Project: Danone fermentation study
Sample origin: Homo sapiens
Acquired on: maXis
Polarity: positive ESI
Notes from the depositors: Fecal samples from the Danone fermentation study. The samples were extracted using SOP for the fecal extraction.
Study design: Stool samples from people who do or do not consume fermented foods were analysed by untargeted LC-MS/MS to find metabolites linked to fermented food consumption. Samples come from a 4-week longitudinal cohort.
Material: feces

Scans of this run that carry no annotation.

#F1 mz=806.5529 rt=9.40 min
strong (>30%): 806.5560
medium (5-30%): 804.0820 802.8525 737.5004 634.8787 500.9496 498.8964 430.9006 372.8433 362.9293 337.0992 226.9507 158.9649 90.9808

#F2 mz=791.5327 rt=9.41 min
strong (>30%): 791.5349
medium (5-30%): 789.5530 789.0458 787.5333 769.0328 768.5197 764.8534 747.5021 243.9413 226.9486 157.1239
weak (<5%): 789.9131 216.9266 87.0428

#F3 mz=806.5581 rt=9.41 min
strong (>30%): 806.5598 226.9544
medium (5-30%): 804.5812 803.7677 802.8625 799.7461 764.5276 737.5017 566.8901 498.8950 430.9138 362.9204 158.9648
weak (<5%): 90.9757

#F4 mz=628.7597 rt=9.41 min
strong (>30%): 628.7628 609.4108 226.9533
medium (5-30%): 625.4034 625.2797 614.2148 610.0858 609.7448 609.7042 585.4050 522.5535 216.1474 158.9642 90.9778

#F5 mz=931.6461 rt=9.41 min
strong (>30%): 931.6424 903.1180 902.6173 226.9508
medium (5-30%): 929.6827 929.1869 904.1230 903.6349 902.4868 901.6094 670.4440 362.9257 216.9256 158.9631

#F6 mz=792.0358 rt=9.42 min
strong (>30%): 792.0373
medium (5-30%): 789.5510 769.5176 769.0284 768.5337 757.0076 352.9077 216.9238 158.9636
weak (<5%): 784.3234 770.0390 510.2719 226.9551 206.1404

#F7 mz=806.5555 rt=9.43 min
strong (>30%): 806.5544 226.9487
medium (5-30%): 804.0878 783.1899 782.8722 430.9110 158.9649
weak (<5%): 803.8625 803.2210 802.9058 802.8510 802.5272 775.0181 362.9315

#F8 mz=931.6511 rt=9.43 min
strong (>30%): 931.6475 902.6234
medium (5-30%): 929.6747 929.1673 903.6337 903.1247 902.1077 901.6038 226.9516
weak (<5%): 904.1354 843.5549 556.8748 302.2114 158.9617

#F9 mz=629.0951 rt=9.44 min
strong (>30%): 629.0994
medium (5-30%): 609.7537 609.4058 226.9490 158.9638
weak (<5%): 626.9183 610.0924 409.2682 326.8792 273.1867 247.8319 218.9195 117.0905 90.9809

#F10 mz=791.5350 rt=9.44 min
strong (>30%): 791.5373
medium (5-30%): 789.5538 789.0697 770.0399 769.0286 768.5344 765.2100 764.8658 488.8797 226.9532 216.9224 158.9649
weak (<5%): 747.5120 185.8927

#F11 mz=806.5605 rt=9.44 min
strong (>30%): 806.5581
medium (5-30%): 498.8971 362.9289 226.9522
weak (<5%): 804.5758 802.8735 802.5515 783.5301 782.8494 430.9145 294.9407 184.8845 162.9968 90.9763

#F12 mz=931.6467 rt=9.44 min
strong (>30%): 931.6480
medium (5-30%): 903.6298 903.1281 902.6143 901.6087 226.9529
weak (<5%): 929.6823 929.1572 587.5605 456.8462 252.8759 184.8891 158.9644 90.9775

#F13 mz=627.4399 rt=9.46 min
strong (>30%): 625.3060 505.3329 284.8133 226.9525 158.9626 81.0321
medium (5-30%): 624.6304 609.3974 574.9493 447.2982 428.9809 420.8849 387.2447 352.7999

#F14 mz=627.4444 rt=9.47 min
strong (>30%): 420.8878 226.9509 216.9233 186.1240 158.9624 90.9764
medium (5-30%): 622.4380 609.7586 563.3762 488.7700 467.8055 389.2458 325.2159 267.1783

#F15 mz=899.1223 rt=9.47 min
strong (>30%): 899.1168 879.0976 878.5990 226.9525 87.0460
medium (5-30%): 895.6934 880.5974 880.1046 879.5803 850.0557 849.5714 841.5780 362.9267 158.9619

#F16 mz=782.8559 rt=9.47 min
strong (>30%): 782.8640 779.5217 764.5358 226.9525
medium (5-30%): 781.2236 780.5118 764.8678 764.1799 763.0211 762.5110 437.2006 311.1737 216.9216 158.9625

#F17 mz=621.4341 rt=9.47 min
strong (>30%): 619.4294 619.3671 619.0817
medium (5-30%): 619.5500 618.7426 618.4072 618.0861 584.3938 408.7635 216.9223 186.1243 184.8883 158.9646 90.9755

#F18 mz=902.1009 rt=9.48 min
strong (>30%): 902.1010
medium (5-30%): 899.6215 899.1190 879.0999 878.5983
weak (<5%): 900.1330 899.2836 880.5997 879.6029 430.9169 287.1852 226.9539 158.9623 87.0446

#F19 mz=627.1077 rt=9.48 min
strong (>30%): 563.3831 488.7794 467.2988 447.3029 445.2729 352.8986 325.2210 267.1710 247.8292 226.9529 186.1250 158.9650 139.0704 81.0308

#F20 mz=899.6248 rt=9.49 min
strong (>30%): 899.6216 879.5955 879.1006 878.5975 226.9540 87.0439
medium (5-30%): 880.9620 880.6005 880.1064 851.0890 849.5754 842.2551 841.5765 362.9295

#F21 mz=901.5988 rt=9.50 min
strong (>30%): 901.5991
medium (5-30%): 899.6254 899.1144 878.5962 226.9527
weak (<5%): 899.2724 880.9413 879.5989 879.0971 849.5737 566.8916 430.9108 158.9623 87.0446

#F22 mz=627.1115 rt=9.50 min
strong (>30%): 621.7744 603.3985 447.2897 445.2862 438.7976 420.8887 409.2587 389.2568 286.8639 267.1701 233.1796 226.9491 186.1233 90.9784

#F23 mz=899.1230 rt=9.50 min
strong (>30%): 899.1264 879.6012 879.0928 878.5926 226.9524
medium (5-30%): 894.6022 880.9453 880.0981 879.0106 850.0651 849.5731 841.5676 216.9224 158.9663

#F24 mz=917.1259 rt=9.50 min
strong (>30%): 917.1273 226.9513
medium (5-30%): 915.6176 914.6349 914.1367 894.1092 893.6120 789.9811 677.9659 621.4263 430.9076 352.8935 175.1324 117.0924

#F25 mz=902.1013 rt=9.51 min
strong (>30%): 902.1020
medium (5-30%): 900.1266 899.6204 899.1237 878.5977
weak (<5%): 899.2784 898.9375 880.6047 879.5981 879.1000 849.5868 430.9096 226.9529 87.0437

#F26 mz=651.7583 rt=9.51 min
strong (>30%): 629.4266 629.0990 628.7587 337.1040
medium (5-30%): 649.4395 648.7875 648.4360 630.0790 629.7610 629.1816 628.4229 628.0812 338.1047 226.9502

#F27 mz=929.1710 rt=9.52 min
strong (>30%): 929.1672 795.5491 737.4979 621.4062 226.9494
medium (5-30%): 921.6771 853.5844 679.4655 563.3762 556.8683 545.3635 389.2511 213.1121 184.8857

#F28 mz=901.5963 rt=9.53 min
strong (>30%): 901.5973
medium (5-30%): 899.6201 899.1197 879.0954
weak (<5%): 899.2847 898.9349 880.6092 879.5947 878.6000 849.5776 587.5543 430.9154 226.9490 87.0439

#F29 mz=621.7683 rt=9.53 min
strong (>30%): 619.4083 619.3622 619.0836 618.7474 117.0922
medium (5-30%): 620.0798 619.7474 573.3575 467.3117 438.2900 409.2688 248.1642 247.8285 226.9534

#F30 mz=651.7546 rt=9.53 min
strong (>30%): 629.4278 629.0969 628.7607 337.1038
medium (5-30%): 649.4459 648.4340 630.1036 629.7642 628.4271 338.1081
weak (<5%): 649.3972 629.7112 514.8014 226.9513

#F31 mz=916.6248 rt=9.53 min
strong (>30%): 916.6260
medium (5-30%): 914.6500 894.6110 894.1086 893.6317 764.5223 679.4545 621.4160 507.3523 505.3323 244.1622 226.9488 175.1327 117.0919

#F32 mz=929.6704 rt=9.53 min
strong (>30%): 929.6655 505.3342
medium (5-30%): 912.6328 901.6084 853.5807 795.5480 737.5096 679.4701 621.4167 563.3773 389.2559 255.1577 244.1663 226.9487

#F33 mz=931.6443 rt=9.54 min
strong (>30%): 931.6440
weak (<5%): 929.6674 929.1630 902.5966 902.1035 901.6019 853.5733 795.5406 737.5050 679.4525 563.3721 389.2407 226.9509

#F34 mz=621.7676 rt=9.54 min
strong (>30%): 619.4028 619.3699 619.0811 618.7502 267.1798
medium (5-30%): 619.7462 618.4100 409.2826 351.2283 342.2142 302.2053 273.1837 247.8305 157.1216

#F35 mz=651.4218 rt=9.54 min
strong (>30%): 629.4248 629.0937 628.7600 337.1039
medium (5-30%): 648.4414 648.3877 648.0972 630.0970 629.7654 628.0939 338.1060 226.9496
weak (<5%): 629.5723 107.9660

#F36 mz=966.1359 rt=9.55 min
strong (>30%): 932.6434 932.1484 931.6426
medium (5-30%): 966.1337 933.6490 933.1526 430.9149 420.8014 226.9504 158.9654
weak (<5%): 931.7388 930.6569 606.5430 320.8531

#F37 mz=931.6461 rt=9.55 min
strong (>30%): 931.6461
weak (<5%): 929.6690 929.1713 902.6033 902.0966 901.6017 737.5089 679.4658 622.4259 621.4172 563.3687 226.9492

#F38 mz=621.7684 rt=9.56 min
strong (>30%): 619.7483 619.3712 619.0836 618.7468 247.8301
medium (5-30%): 618.4012 525.8530 505.3339 496.3309 389.2507 331.2141 313.2003 226.9486 216.9246

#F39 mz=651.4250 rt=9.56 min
strong (>30%): 629.4280 629.0961 628.7604 337.1048
medium (5-30%): 648.7795 648.4521 648.0998 629.7700 338.1057 226.9484
weak (<5%): 649.4457 648.4078 630.0976 629.5040

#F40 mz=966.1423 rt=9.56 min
strong (>30%): 933.1505 932.6491 932.1493 931.6495
medium (5-30%): 934.1474 933.6444 931.1202 226.9526 158.9670
weak (<5%): 933.0242 930.9784 930.6309 430.9136 337.1047

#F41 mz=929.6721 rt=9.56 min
strong (>30%): 929.6746 911.6215 853.5867 795.5435 737.5020 679.4584 621.4143 563.3768 505.3323 226.9500
medium (5-30%): 926.6857 796.5427 389.2417 158.9637

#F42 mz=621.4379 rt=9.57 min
strong (>30%): 619.4262 619.3722 619.0825 618.7469 447.2929 247.8282
medium (5-30%): 618.4088 505.3352 496.3297 467.3134 409.2704 389.2570 380.2436 81.0307

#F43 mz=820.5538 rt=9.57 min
strong (>30%): 820.5569
medium (5-30%): 818.5861 818.0798 816.5536 797.5522 764.5453 764.2035 685.4293 447.9103 420.8815 284.8136 226.9519 158.9650 90.9769

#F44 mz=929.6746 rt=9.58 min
strong (>30%): 929.6755 226.9525
medium (5-30%): 902.1032 901.6048 853.5862 795.5451 737.4869 679.4570 621.4270 620.4100 563.3726 371.2481 175.1321 117.0914

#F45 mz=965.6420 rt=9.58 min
strong (>30%): 932.6500 932.1485 931.6450
medium (5-30%): 961.6159 933.6567 933.1443 930.6238 337.1050 226.9529
weak (<5%): 962.6712 932.4889 932.0097 647.3715 218.9221

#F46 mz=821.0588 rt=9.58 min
strong (>30%): 821.0563
medium (5-30%): 819.0773 818.5810 818.0692 785.5275 226.9532
weak (<5%): 818.6620 818.1695 798.5591 798.0367 797.5447 628.7774 430.9211 101.0694

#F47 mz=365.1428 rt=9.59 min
strong (>30%): 226.9515 158.9646 90.9778
medium (5-30%): 363.2445 363.2130 312.8810 279.1846 263.1270 252.8730 243.1094 226.9148 161.0190 141.0885
weak (<5%): 349.7122

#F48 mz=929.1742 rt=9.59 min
strong (>30%): 929.1675 679.4543 621.4212 563.3760 226.9498
medium (5-30%): 911.6339 908.1430 853.6064 795.5321 737.5060 505.3321 447.2944 389.2589 302.2043

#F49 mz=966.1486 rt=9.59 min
strong (>30%): 932.6517 932.1487 931.6494
medium (5-30%): 966.1533 934.1597 933.6532 933.1587 932.0737 931.1225 930.6280 921.6190 430.9179 337.1078 226.9541

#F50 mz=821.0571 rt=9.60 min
strong (>30%): 821.0606
medium (5-30%): 819.0972 818.5791 818.0840 797.5443 242.9315 226.9536
weak (<5%): 817.9073 817.7169 798.0643 797.5983 583.8755 488.8950 447.9091

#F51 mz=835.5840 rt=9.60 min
strong (>30%): 835.5807 226.9508
medium (5-30%): 833.6629 831.6924 783.8803 782.8632 737.5034 566.8976 430.9136 362.9347 294.9413 158.9632 117.0848 90.9766

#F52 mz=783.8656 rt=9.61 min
strong (>30%): 783.8757
medium (5-30%): 782.2289 781.8724 781.5488 781.4364 781.2048 765.2034 764.8541 764.1973 752.1932 375.8494 359.2062 273.1852 226.9484

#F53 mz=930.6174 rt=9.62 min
strong (>30%): 930.6215
medium (5-30%): 928.6385 928.1581 908.6193 908.1280 907.6142 563.3712 226.9514
weak (<5%): 795.5425 737.5174 679.4709 420.8880 389.2572 87.0436

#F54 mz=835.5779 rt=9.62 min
strong (>30%): 835.5803 226.9509
medium (5-30%): 833.6052 783.5286 783.1962 498.9054 362.9230 158.9636 117.0916
weak (<5%): 816.0820 566.9022 525.8339 430.9145 243.9365

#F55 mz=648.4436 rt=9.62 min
strong (>30%): 648.4435 629.0938 628.7610 337.1055
medium (5-30%): 646.9386 646.7795 646.4222 629.7736 629.4232 628.0837 621.4116 338.1034 243.9451 226.9465

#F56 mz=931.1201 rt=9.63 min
strong (>30%): 931.1215
medium (5-30%): 929.1567 928.6409 928.1415 908.6234 908.1171 907.6179 226.9496
weak (<5%): 909.1190 901.6023 737.4954 430.9071 362.9350 87.0437

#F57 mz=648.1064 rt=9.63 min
strong (>30%): 648.1094 628.7632
medium (5-30%): 646.4243 629.7649 629.4326 629.0953 338.1141 337.1038
weak (<5%): 408.2614 277.8484 231.1298 226.9446 156.0967 90.9770

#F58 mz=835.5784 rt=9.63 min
strong (>30%): 835.5754 226.9517
medium (5-30%): 783.5353 634.8687 430.9133 362.9272 158.9628 81.0338
weak (<5%): 833.0870 409.2592 267.1731 218.9218 157.1233 87.0451

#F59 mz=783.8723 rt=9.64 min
strong (>30%): 783.8680
medium (5-30%): 782.2891 782.2410 782.1941 781.8788 781.5331 764.8704 764.1777 763.5205 748.4925 226.9493 158.9652 139.0718 87.0433

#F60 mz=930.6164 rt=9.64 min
strong (>30%): 930.6201
medium (5-30%): 928.6418 928.1381 908.6218 908.1182 226.9517
weak (<5%): 909.1208 907.6164 901.5955 879.0962 878.5992 430.9152 203.1301 87.0446

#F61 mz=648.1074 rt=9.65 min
strong (>30%): 648.1073 337.1036
medium (5-30%): 646.4286 630.1099 629.4199 629.0978 628.7563 338.1024 226.9515
weak (<5%): 629.4656 628.4283 622.4400 505.3348 247.8178

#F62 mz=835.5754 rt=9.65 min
strong (>30%): 835.5748 226.9507
medium (5-30%): 783.8829 777.8657 679.4696 430.9064 363.9118 362.9279 264.1870 184.8886 158.9626 99.0785
weak (<5%): 833.0933 702.8392

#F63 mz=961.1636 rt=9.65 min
strong (>30%): 961.1700 931.6241 931.1238 930.6217
medium (5-30%): 959.6512 959.0012 958.6677 957.6591 932.6530 932.1388 879.0959 226.9512 158.9642
weak (<5%): 132.9855

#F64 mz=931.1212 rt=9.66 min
strong (>30%): 931.1245
medium (5-30%): 928.6454 928.1418 908.1154 907.6196
weak (<5%): 929.1534 909.1272 908.6152 902.1125 879.0955 624.8558 226.9509 216.9235 87.0441

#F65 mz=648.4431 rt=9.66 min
strong (>30%): 648.4410
medium (5-30%): 629.0941 338.1070 337.1068 226.9517
weak (<5%): 646.4404 629.4264 628.7486 628.6132 628.0750 429.2794 244.1601 216.9284 81.0304

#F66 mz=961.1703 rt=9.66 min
strong (>30%): 961.1675
medium (5-30%): 959.6649 958.6888 958.1765 932.6526 932.1362 931.6410 931.1161 930.6186 226.9490
weak (<5%): 957.9908 957.6718 216.9224 117.0890

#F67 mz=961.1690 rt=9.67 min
strong (>30%): 961.1700
medium (5-30%): 959.6568 932.1450 931.6369 931.1233 930.6230 226.9521 216.9231
weak (<5%): 959.1942 958.7358 958.6857 958.3698 958.1824 958.0145

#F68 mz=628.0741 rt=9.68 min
strong (>30%): 628.0832
medium (5-30%): 626.4255 622.4371 613.0704 612.7394 487.3385 420.8875 409.2735 352.8986 313.2019 294.9414 226.9535 158.9668 90.9770

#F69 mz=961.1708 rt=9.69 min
strong (>30%): 961.1692
medium (5-30%): 959.6596 958.6893 958.1837 931.6235 931.1301 930.6202 226.9506
weak (<5%): 959.3516 959.2075 958.3134 957.6659 932.1263 907.6175

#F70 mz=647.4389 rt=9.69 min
strong (>30%): 647.4396 337.1034
medium (5-30%): 629.0995 628.0777 563.3810 503.3199 438.7896 389.2550 371.2434 244.1686 81.0299

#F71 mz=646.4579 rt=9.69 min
strong (>30%): 467.3054 447.3034 438.7943 337.1054 267.1802 99.0807
medium (5-30%): 621.4351 302.2226 273.1770 226.9511 175.1283 158.9652 117.0895 90.9773

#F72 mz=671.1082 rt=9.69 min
strong (>30%): 669.4353 648.7800 648.4388 648.1091
medium (5-30%): 667.4592 649.1046 647.7792 647.4352 590.0680 545.3657 436.8635 366.1401 226.9503
weak (<5%): 270.1677

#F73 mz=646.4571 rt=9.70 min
strong (>30%): 646.4490 563.3704 467.3181 447.3010 371.2400 337.1048 331.2209 325.2137 305.8745 273.1970 248.1666 186.1246 175.1310 99.0786

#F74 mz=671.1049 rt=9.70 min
strong (>30%): 669.4353 649.1168 648.7798 648.4434 648.1068
medium (5-30%): 669.2498 667.4448 649.4471 647.7666 647.4365 646.4250 226.9518 216.9300 90.9817

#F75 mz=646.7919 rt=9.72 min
strong (>30%): 644.4762 629.0951 409.2771 337.1035 325.2218 286.8601 267.1768 247.8363 117.0928 99.0797
medium (5-30%): 641.7916 641.1194 505.3290 244.1653

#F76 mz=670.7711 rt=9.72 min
strong (>30%): 649.1075 648.7823 648.4426 648.1082
medium (5-30%): 667.7843 667.4403 667.1239 649.4357 647.4379 365.1352 226.9525 158.9582
weak (<5%): 647.7588 162.9994

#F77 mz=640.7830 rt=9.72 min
strong (>30%): 638.7610 638.4313 638.0931
medium (5-30%): 639.0969 637.6920 637.4340 637.1872 438.3006 389.2538 371.2391 248.1650 247.8303 175.1352 117.0896

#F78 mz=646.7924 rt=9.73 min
strong (>30%): 646.7963 621.4129 603.4149 563.3743 447.2980 438.2899 389.2564 337.1026 286.8633 273.1891 267.1800 247.8306 117.0900 81.0333

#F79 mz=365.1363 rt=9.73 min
strong (>30%): 365.1357
medium (5-30%): 226.9526 158.9633 90.9765
weak (<5%): 363.2484 363.1663 243.0997 230.9832 227.9548 226.9126 184.8892 161.0168 124.0474 91.9819

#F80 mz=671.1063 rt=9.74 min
strong (>30%): 669.4363 649.1091 648.7812 648.4472 648.1108
medium (5-30%): 667.4273 649.4517 647.7693 647.4226 265.9575 226.9516
weak (<5%): 668.6078 647.9660 430.9147

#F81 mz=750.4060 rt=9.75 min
strong (>30%): 711.3823 710.3864 709.3800
medium (5-30%): 712.3937 693.3486 226.9530
weak (<5%): 750.4160 730.8227 695.3483 694.3494 653.3246 490.1940 387.2064 219.0896

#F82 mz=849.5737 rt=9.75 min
strong (>30%): 849.5831
medium (5-30%): 847.7139 847.5810 847.1010 845.9567 845.5695 827.0646 826.5507 797.5406 447.9048 430.9233 226.9521 216.9245 158.9655

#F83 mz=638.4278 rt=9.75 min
strong (>30%): 638.4296 636.9193 447.2989 438.2867 409.7751 362.9225 244.1684 226.9489 158.9641 117.0916 90.9765
medium (5-30%): 525.8549 409.2590 380.7454

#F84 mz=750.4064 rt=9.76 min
strong (>30%): 711.3824 710.3818 709.3805
medium (5-30%): 747.4804 712.3863 709.2713 695.3508 693.3503 226.9484
weak (<5%): 748.4965 696.3608 694.3582 653.3162 173.1335

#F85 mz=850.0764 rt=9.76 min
strong (>30%): 850.0801
medium (5-30%): 848.2552 848.2209 847.5836 847.1009 828.5678 827.5791 827.0623 826.5713 805.5234 362.9204 321.6570 226.9519 184.8865

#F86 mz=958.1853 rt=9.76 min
strong (>30%): 958.1853 937.1653 795.5398 738.5156 737.4904 679.4650 621.4158 563.3845 389.2497 226.9531 158.9626
medium (5-30%): 937.6476 445.2810 430.9194

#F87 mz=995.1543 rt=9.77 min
strong (>30%): 961.6699 961.1660 960.6693
medium (5-30%): 995.1555 962.6846 962.1801 960.1763 960.1274 959.6440 420.8955 362.9273 337.1047 226.9508 158.9639

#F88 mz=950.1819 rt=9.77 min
strong (>30%): 947.1359 946.6440 946.1492 945.6547 226.9492
medium (5-30%): 947.6552 853.5915 679.4687 621.4196 505.3320 273.1876 233.1741 186.1261 175.1351

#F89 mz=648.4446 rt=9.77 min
strong (>30%): 648.4451
weak (<5%): 646.7884 646.4434 621.4169 563.3790 505.3347 467.3055 447.2953 389.2524 337.1049 247.8311 215.1431 186.1258 81.0323

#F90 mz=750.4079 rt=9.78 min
strong (>30%): 711.3850 710.3865 709.3835
medium (5-30%): 747.4862 712.3868 695.3464 694.3601 693.3491 333.0599 226.9542
weak (<5%): 709.2872 696.3588 446.9080 243.9410

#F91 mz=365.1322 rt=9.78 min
strong (>30%): 365.1374
medium (5-30%): 226.9543 158.9658 90.9774
weak (<5%): 363.2982 363.2466 363.1690 227.9567 197.9735 184.8891 182.8998 169.9685 160.9758 145.0293
